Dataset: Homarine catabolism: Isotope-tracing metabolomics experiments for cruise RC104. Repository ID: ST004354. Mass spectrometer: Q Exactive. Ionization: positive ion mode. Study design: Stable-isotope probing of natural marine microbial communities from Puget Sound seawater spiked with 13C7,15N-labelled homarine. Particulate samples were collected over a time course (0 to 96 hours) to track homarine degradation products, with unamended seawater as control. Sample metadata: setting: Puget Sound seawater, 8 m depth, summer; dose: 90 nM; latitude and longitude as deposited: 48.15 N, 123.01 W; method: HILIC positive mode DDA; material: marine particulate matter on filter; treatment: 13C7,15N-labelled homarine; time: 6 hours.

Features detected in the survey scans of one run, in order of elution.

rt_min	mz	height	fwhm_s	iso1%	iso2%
9.49	151.0964	6.6e3	29	-	-
9.51	425.0126	5.6e4	44	-	-
9.51	283.9062	2.5e4	47	-	-
9.51	68.0501	1.7e4	84	-	-
9.51	549.9967	1.3e4	29	-	-
9.51	184.1079	1.2e4	16	-	-
9.51	224.9482	1.0e4	21	-	-
9.51	165.0639	9.5e3	107	-	-
9.51	321.8720	9.0e3	9	-	-
9.53	226.9829	1.1e4	29	-	-
9.53	284.0987	1.0e4	22	-	-
9.53	157.0971	9.1e3	49	-	-
9.53	120.0656	8.9e3	44	-	-
9.53	229.1989	7.3e3	48	-	-
9.53	176.1281	7.2e3	20	-	-
9.53	182.1175	6.6e3	16	-	-
9.53	132.0655	6.6e3	34	-	-
9.56	121.0875	2.4e4	15	-	-
9.56	183.1603	2.1e4	85	-	-
9.56	121.0812	1.6e4	15	-	-
9.56	229.9778	1.5e4	12	-	-
9.56	130.1339	9.9e3	121	-	-
9.56	75.0762	8.8e3	8	-	-
9.56	73.0403	6.9e3	33	-	-
9.56	260.9903	6.5e3	17	-	-
9.58	172.0523	1.0e4	48	-	-
9.58	137.9838	9.7e3	33	-	-
9.58	258.9924	7.3e3	9	-	-
9.58	120.9724	7.0e3	19	-	-
9.58	242.8798	6.3e3	19	-	-
9.58	174.1236	6.1e3	15	-	-
9.60	331.8537	7.7e3	51	-	-
9.60	351.7409	7.4e3	16	-	-
9.60	311.8697	7.0e3	20	-	-
9.63	289.1754	2.0e4	63	-	-
9.63	244.1177	1.8e4	91	-	-
9.63	285.9041	1.7e4	49	-	-
9.63	184.9558	1.5e4	48	-	-
9.63	156.1018	8.7e3	23	-	-
9.63	358.2008	7.2e3	72	-	-
9.63	245.0588	6.5e3	8	-	-
9.65	198.0889	5.1e4	15	-	-
9.65	82.0143	2.5e4	63	-	-
9.65	95.0495	2.0e4	20	-	-
9.65	100.0247	1.8e4	52	-	-
9.65	379.0650	1.8e4	10	-	-
9.65	381.0628	1.2e4	8	-	-
9.65	198.9742	7.3e3	17	-	-
9.65	101.0794	7.1e3	37	-	-
9.65	143.0395	7.1e3	16	-	-
9.65	163.0327	6.4e3	28	-	-
9.67	143.0484	3.6e4	86	-	-
9.67	263.1599	1.1e4	16	-	-
9.67	166.0709	8.9e3	58	-	-
9.67	262.1395	8.7e3	34	-	-
9.70	171.0763	1.7e4	48	-	-
9.70	124.0375	7.8e3	50	-	-
9.70	204.0865	6.8e3	11	-	-
9.70	305.7934	6.3e3	14	-	-
9.72	201.0868	4.1e4	60	-	-
9.72	182.0235	2.7e4	136	-	-
9.72	187.1440	1.6e4	176	-	-
9.72	142.0541	1.1e4	32	-	-
9.72	133.0633	9.6e3	8	-	-
9.72	470.3695	9.3e3	12	-	-
9.72	107.0837	7.7e3	17	-	-
9.72	140.9970	7.3e3	48	-	-
9.72	260.8900	7.0e3	12	-	-
9.74	192.1229	1.4e4	38	-	-
9.74	143.0675	1.3e4	18	-	-
9.74	188.0916	1.0e4	51	-	-
9.74	155.0870	8.3e3	10	-	-
9.76	153.0900	1.7e4	14	-	-
9.76	152.0705	1.3e4	27	-	-
9.76	184.1807	8.4e3	41	-	-
9.76	159.0763	7.2e3	51	-	-
9.79	142.0516	3.3e4	84	-	-
9.79	303.1546	1.2e4	19	-	-
9.79	237.9589	1.2e4	30	-	-
9.79	117.1136	1.2e4	30	-	-
9.81	182.0940	4.7e4	18	-	-
9.81	127.0502	2.4e4	50	-	-
9.81	109.0813	1.3e4	16	-	-
9.81	846.9122	6.6e3	10	-	-
9.81	167.0494	6.2e3	33	-	-
9.83	80.9484	1.8e4	36	-	-
9.83	270.1479	1.4e4	33	-	-
9.83	95.0859	7.9e3	16	-	-
9.83	295.8827	7.6e3	8	-	-
9.83	241.9539	6.5e3	23	-	-
9.85	138.0548	5.9e4	6	-	-
9.85	142.0861	4.1e4	23	-	-
9.85	802.9627	1.5e4	14	-	-
9.85	127.0866	1.1e4	135	-	-
9.85	253.9364	7.3e3	19	-	-
9.88	94.5458	2.1e4	47	-	-
9.88	127.0996	1.4e4	19	-	-
9.88	798.9678	9.2e3	11	-	-
9.88	804.9596	9.1e3	18	-	-
9.88	242.9142	9.1e3	23	-	-
9.88	118.1227	8.7e3	40	-	-
9.88	210.0581	7.7e3	21	-	-
9.90	245.1857	3.3e4	25	-	-
9.90	800.9658	1.4e4	14	-	-
9.90	300.1648	1.3e4	13	-	-
9.90	203.0431	7.7e3	25	-	-
9.90	255.9342	7.7e3	14	-	-
9.90	758.0140	6.5e3	10	-	-
9.90	759.9737	6.2e3	11	-	-
9.93	277.0890	2.3e4	14	-	-
9.93	239.9566	1.6e4	33	-	-
9.93	218.1497	9.1e3	21	-	-
9.93	255.1071	8.2e3	17	-	-
9.95	218.1133	4.8e4	46	-	-
9.95	166.0861	3.0e4	18	-	-
9.95	272.1335	2.9e4	16	-	-
9.95	155.0450	1.5e4	25	-	-
9.95	151.0422	1.3e4	19	-	-
9.95	215.1057	9.2e3	17	-	-
9.95	200.9620	8.3e3	50	-	-
9.95	763.9679	8.1e3	13	-	-
9.97	95.0495	2.9e4	19	-	-
9.97	246.0970	1.0e4	17	-	-
9.97	261.1438	1.0e4	51	-	-
9.97	244.9121	9.0e3	28	-	-
9.97	573.0356	6.9e3	19	-	-
9.97	756.0162	6.8e3	8	-	-
9.97	137.1072	6.4e3	28	-	-
10.00	155.0102	3.3e4	41	-	-
10.00	133.0988	1.7e4	13	-	-
10.00	91.0547	1.6e4	31	-	-
10.00	735.0414	1.0e4	14	-	-
10.02	170.0480	3.3e4	40	-	-
10.02	173.0919	3.0e4	23	-	-
10.02	190.1436	1.8e4	29	-	-
10.02	123.0439	1.3e4	8	-	-
10.02	172.0368	1.2e4	25	-	-
10.02	190.0497	8.2e3	42	-	-
10.02	738.0359	6.8e3	12	-	-
10.04	755.0189	4.2e4	34	-	-
10.04	94.5458	3.8e4	18	-	-
10.04	136.0754	3.6e4	23	-	-
10.04	576.0316	1.4e4	27	-	-
10.04	575.0332	1.3e4	28	-	-
10.04	381.9995	1.3e4	22	-	-
10.04	734.0421	9.5e3	12	-	-
10.04	147.0439	6.9e3	12	-	-
10.06	757.0160	5.6e4	37	-	-
10.06	165.0545	2.6e4	19	-	-
10.06	213.0943	1.2e4	82	-	-
10.06	194.0447	9.7e3	19	-	-
10.06	383.9967	9.0e3	32	-	-
10.09	761.0101	3.5e4	34	-	-
10.09	763.0069	1.6e4	34	-	-
10.09	73.5324	9.4e3	32	-	-
10.09	222.9904	7.8e3	15	-	-
10.09	140.0106	7.6e3	74	-	-
10.11	148.0425	5.7e4	18	-	-
10.11	158.1538	5.2e4	6	-	-
10.11	73.0766	4.3e4	23	-	-
10.11	148.0966	2.9e4	6	-	-
10.11	217.1068	2.8e4	6	-	-
10.11	145.0607	2.7e4	37	-	-
10.11	98.9845	2.6e4	45	-	-
10.11	89.0350	2.0e4	14	-	-
10.11	168.0688	1.9e4	4	-	-
10.11	173.0807	1.2e4	24	-	-
10.13	736.0394	1.3e4	31	-	-
10.13	135.0281	9.5e3	8	-	-
10.16	759.0131	5.2e4	38	-	-
10.16	67.0423	2.1e4	162	-	-
10.16	135.0671	9.1e3	13	-	-
10.16	200.0434	7.8e3	17	-	-
10.16	289.9291	6.5e3	16	-	-
10.18	102.0342	3.4e4	161	-	-
10.18	178.1225	3.0e4	36	-	-
10.18	179.0734	2.9e4	21	-	-
10.18	753.0215	2.1e4	37	-	-
10.18	134.6430	2.0e4	13	-	-
10.18	183.0844	1.6e4	24	-	-
10.18	157.0607	1.1e4	39	-	-
10.18	62.0192	8.4e3	12	-	-
10.18	147.0763	7.8e3	36	-	-
10.20	167.1057	2.1e4	15	-	-
10.20	73.0290	1.6e4	12	-	-
10.20	184.1443	9.1e3	40	-	-
10.20	230.0842	8.9e3	24	-	-
10.20	61.0113	7.0e3	13	-	-
10.20	95.0859	6.9e3	10	-	-
10.20	185.0334	6.8e3	7	-	-
10.22	134.6421	4.1e4	10	-	-
10.22	135.4541	3.9e4	10	-	-
10.22	166.1087	1.7e4	26	-	-
10.22	120.0240	1.4e4	20	-	-
10.22	733.0436	9.6e3	15	-	-
10.22	77.0392	8.4e3	42	-	-
10.22	304.2478	8.3e3	82	-	-
10.24	113.0347	1.8e4	32	-	-
10.24	114.0551	1.8e4	23	-	-
10.24	88.0220	1.1e4	27	-	-
